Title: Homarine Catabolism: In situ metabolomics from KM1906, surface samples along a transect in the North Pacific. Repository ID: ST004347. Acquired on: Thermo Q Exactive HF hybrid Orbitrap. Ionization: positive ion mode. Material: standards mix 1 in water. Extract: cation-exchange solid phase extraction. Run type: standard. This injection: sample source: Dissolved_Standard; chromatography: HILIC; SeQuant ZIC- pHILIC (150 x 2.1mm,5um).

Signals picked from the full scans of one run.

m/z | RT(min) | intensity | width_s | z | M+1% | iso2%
111.069 | 11.65 | 3.1e4 | 9 | - | - | -
232.155 | 11.65 | 3.1e4 | 7 | - | - | -
307.103 | 11.65 | 2.9e4 | 9 | - | - | -
343.124 | 11.67 | 9.1e4 | 14 | - | - | -
140.082 | 11.67 | 7.4e4 | 66 | - | - | -
446.188 | 11.67 | 6.4e4 | 13 | - | - | -
196.034 | 11.67 | 6.2e4 | 19 | - | - | -
271.107 | 11.67 | 3.4e4 | 5 | - | - | -
371.328 | 11.67 | 3.3e4 | 17 | - | - | -
188.176 | 11.67 | 3.2e4 | 10 | - | - | -
101.060 | 11.67 | 3.0e4 | 4 | - | - | -
146.093 | 11.68 | 8.3e4 | 60 | - | - | -
163.060 | 11.68 | 6.5e4 | 14 | - | - | -
576.194 | 11.68 | 3.2e4 | 6 | - | - | -
189.087 | 11.68 | 2.4e4 | 5 | - | - | -
131.118 | 11.68 | 2.4e4 | 8 | - | - | -
326.978 | 11.70 | 6.0e4 | 23 | - | - | -
350.136 | 11.70 | 6.0e4 | 15 | - | - | -
264.990 | 11.70 | 5.9e4 | 13 | - | - | -
551.051 | 11.70 | 4.5e4 | 14 | - | - | -
548.172 | 11.70 | 3.3e4 | 9 | - | - | -
368.426 | 11.70 | 2.9e4 | 12 | - | - | -
101.108 | 11.70 | 2.6e4 | 7 | - | - | -
335.081 | 11.71 | 8.2e4 | 11 | - | - | -
298.053 | 11.71 | 6.2e4 | 14 | - | - | -
216.096 | 11.71 | 5.5e4 | 32 | - | - | -
343.155 | 11.71 | 5.3e4 | 57 | - | - | -
170.048 | 11.71 | 4.8e4 | 14 | - | - | -
157.123 | 11.71 | 4.7e4 | 38 | - | - | -
125.973 | 11.71 | 4.5e4 | 14 | - | - | -
105.034 | 11.71 | 4.4e4 | 54 | - | - | -
215.079 | 11.71 | 4.2e4 | 17 | - | - | -
427.040 | 11.71 | 3.0e4 | 8 | - | - | -
447.027 | 11.73 | 5.8e4 | 27 | - | - | -
105.077 | 11.73 | 3.6e4 | 5 | - | - | -
148.040 | 11.73 | 3.3e4 | 14 | - | - | -
160.023 | 11.73 | 3.2e4 | 7 | - | - | -
135.117 | 11.73 | 3.1e4 | 12 | - | - | -
144.139 | 11.73 | 2.7e4 | 5 | - | - | -
123.920 | 11.73 | 2.6e4 | 12 | - | - | -
174.052 | 11.74 | 8.3e4 | 11 | - | - | -
126.022 | 11.74 | 6.2e4 | 11 | - | - | -
88.022 | 11.74 | 4.9e4 | 34 | - | - | -
195.138 | 11.74 | 4.5e4 | 21 | - | - | -
426.048 | 11.76 | 7.8e4 | 24 | - | - | -
169.041 | 11.76 | 5.7e4 | 20 | - | - | -
99.045 | 11.76 | 4.6e4 | 7 | - | - | -
154.086 | 11.76 | 3.6e4 | 7 | - | - | -
316.285 | 11.76 | 3.6e4 | 8 | - | - | -
328.974 | 11.76 | 3.6e4 | 7 | - | - | -
367.061 | 11.76 | 3.6e4 | 8 | - | - | -
239.128 | 11.76 | 3.2e4 | 10 | - | - | -
228.099 | 11.76 | 3.1e4 | 15 | - | - | -
294.207 | 11.76 | 3.1e4 | 9 | - | - | -
93.045 | 11.77 | 1.2e5 | 111 | - | - | -
203.074 | 11.77 | 3.7e4 | 10 | - | - | -
164.067 | 11.77 | 3.1e4 | 10 | - | - | -
167.143 | 11.77 | 2.9e4 | 11 | - | - | -
138.055 | 11.79 | 4.3e4 | 37 | - | - | -
351.110 | 11.80 | 5.2e4 | 14 | - | - | -
178.123 | 11.80 | 4.3e4 | 113 | - | - | -
111.068 | 11.80 | 3.3e4 | 17 | - | - | -
263.055 | 11.80 | 3.2e4 | 8 | - | - | -
207.059 | 11.80 | 3.0e4 | 9 | - | - | -
203.139 | 11.80 | 3.0e4 | 6 | - | - | -
103.087 | 11.80 | 2.9e4 | 5 | - | - | -
162.076 | 11.82 | 3.3e4 | 9 | - | - | -
261.121 | 11.82 | 2.9e4 | 5 | - | - | -
143.981 | 11.82 | 2.8e4 | 11 | - | - | -
67.042 | 11.82 | 2.5e4 | 9 | - | - | -
156.964 | 11.83 | 3.3e4 | 5 | - | - | -
133.097 | 11.85 | 8.5e4 | 17 | - | - | -
154.986 | 11.85 | 4.6e4 | 29 | - | - | -
284.197 | 11.85 | 3.3e4 | 10 | - | - | -
139.123 | 11.85 | 3.0e4 | 18 | - | - | -
190.082 | 11.86 | 7.9e4 | 14 | - | - | -
125.000 | 11.86 | 7.8e4 | 16 | - | - | -
284.033 | 11.86 | 6.5e4 | 20 | - | - | -
228.037 | 11.86 | 5.8e4 | 19 | - | - | -
275.071 | 11.86 | 5.0e4 | 24 | - | - | -
351.199 | 11.86 | 4.5e4 | 10 | - | - | -
168.964 | 11.86 | 3.7e4 | 12 | - | - | -
137.096 | 11.86 | 3.1e4 | 19 | - | - | -
212.063 | 11.86 | 3.0e4 | 12 | - | - | -
185.013 | 11.86 | 2.5e4 | 6 | - | - | -
60.067 | 11.86 | 2.5e4 | 5 | - | - | -
239.149 | 11.86 | 2.4e4 | 5 | - | - | -
189.087 | 11.86 | 2.4e4 | 6 | - | - | -
210.029 | 11.88 | 4.3e4 | 85 | - | - | -
113.060 | 11.88 | 3.3e4 | 6 | - | - | -
419.316 | 11.88 | 3.2e4 | 139 | - | - | -
138.066 | 11.89 | 4.3e4 | 96 | - | - | -
121.102 | 11.89 | 3.7e4 | 13 | - | - | -
60.082 | 11.89 | 3.3e4 | 23 | - | - | -
227.164 | 11.89 | 3.0e4 | 17 | - | - | -
136.112 | 11.89 | 2.6e4 | 12 | - | - | -
116.035 | 11.91 | 1.2e5 | 22 | - | - | -
204.093 | 11.91 | 5.3e4 | 15 | - | - | -
158.093 | 11.91 | 4.9e4 | 20 | - | - | -
214.180 | 11.92 | 5.2e4 | 55 | - | - | -
